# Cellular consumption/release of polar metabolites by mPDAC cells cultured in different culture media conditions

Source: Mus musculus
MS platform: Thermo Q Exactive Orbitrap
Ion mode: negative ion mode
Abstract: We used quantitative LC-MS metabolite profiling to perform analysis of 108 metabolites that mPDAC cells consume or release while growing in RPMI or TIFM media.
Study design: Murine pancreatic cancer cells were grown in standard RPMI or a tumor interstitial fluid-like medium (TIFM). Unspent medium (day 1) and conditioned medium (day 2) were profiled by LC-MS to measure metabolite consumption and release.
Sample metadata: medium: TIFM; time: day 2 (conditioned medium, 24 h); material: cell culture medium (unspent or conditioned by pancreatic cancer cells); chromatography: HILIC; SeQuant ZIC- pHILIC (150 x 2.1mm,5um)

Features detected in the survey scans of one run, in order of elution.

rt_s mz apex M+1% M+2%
469 150.019 3.0e4 - -
469 346.942 2.6e4 - -
469 181.038 2.2e4 - -
469 157.125 2.1e4 - -
470 137.988 1.7e5 - -
470 151.032 1.1e5 - -
470 151.038 3.6e4 - -
470 235.010 3.5e4 - -
470 358.883 3.3e4 - -
470 398.876 3.3e4 - -
470 323.033 3.3e4 - -
470 201.079 2.2e4 - -
470 151.041 2.0e4 - -
471 151.021 1.4e5 - -
471 232.952 4.1e4 - -
471 256.034 4.0e4 - -
471 151.017 4.0e4 - -
471 340.129 2.6e4 - -
471 156.007 2.5e4 - -
471 244.096 2.2e4 - -
471 242.963 2.1e4 - -
471 200.097 2.1e4 - -
471 420.858 2.0e4 - -
472 389.161 5.8e4 27 -
472 380.866 2.0e4 - -
472 255.883 2.0e4 - -
474 173.058 4.6e4 - -
474 220.938 3.2e4 - -
474 91.031 3.0e4 - -
474 151.046 2.8e4 - -
474 288.911 2.1e4 - -
475 152.997 8.8e4 - -
475 333.137 4.4e4 - -
475 276.534 3.4e4 - -
475 151.010 2.8e4 - -
475 326.964 2.8e4 - -
475 305.032 2.7e4 - -
475 103.016 2.7e4 - -
475 141.925 2.4e4 - -
475 139.977 2.3e4 - -
476 154.949 2.0e5 - -
476 198.956 1.2e5 - -
476 282.087 8.8e4 - -
476 355.069 5.3e4 - -
476 94.973 3.0e4 - -
476 121.042 2.0e4 - -
477 187.099 2.6e5 14 -
477 210.933 8.0e4 - -
477 120.050 3.4e4 - -
477 155.948 3.2e4 - -
477 91.041 3.0e4 - -
477 166.995 2.9e4 - -
478 76.971 2.5e5 - -
478 288.024 1.1e5 - -
478 94.985 6.7e4 - -
478 162.962 3.7e4 - -
479 293.040 4.6e4 - -
479 94.972 2.4e4 - -
481 416.010 1.1e5 - -
481 339.032 9.0e4 - -
481 276.014 7.2e4 - -
481 77.015 4.9e4 - -
481 340.029 4.4e4 - -
481 308.114 3.3e4 - -
481 180.099 2.7e4 - -
481 294.025 2.6e4 - -
482 301.128 1.1e5 - -
482 122.977 6.7e4 - -
483 98.968 1.8e5 - -
483 276.160 1.7e5 - -
483 184.063 1.0e5 - -
483 74.024 7.5e4 - -
483 118.070 7.5e4 - -
483 323.050 6.0e4 - -
483 159.483 5.6e4 - -
483 215.094 4.1e4 - -
483 130.052 2.5e4 - -
484 164.075 2.1e5 - -
484 285.123 9.8e4 - -
484 117.020 8.2e4 - -
484 495.118 8.1e4 - -
484 218.072 5.1e4 - -
484 314.119 4.9e4 - -
484 120.068 4.7e4 - -
484 282.002 4.4e4 - -
484 81.046 2.5e4 - -
485 136.052 1.1e5 - -
485 503.104 9.9e4 - -
485 183.969 8.8e4 - -
485 189.079 8.0e4 - -
485 187.110 7.5e4 - -
485 129.020 6.1e4 - -
485 115.016 6.1e4 - -
485 88.799 2.8e4 - -
487 230.988 2.0e5 - -
487 424.130 1.3e5 - -
487 283.267 1.2e5 - -
487 96.986 1.0e5 - -
487 222.052 1.0e5 - -
487 159.543 5.7e4 - -
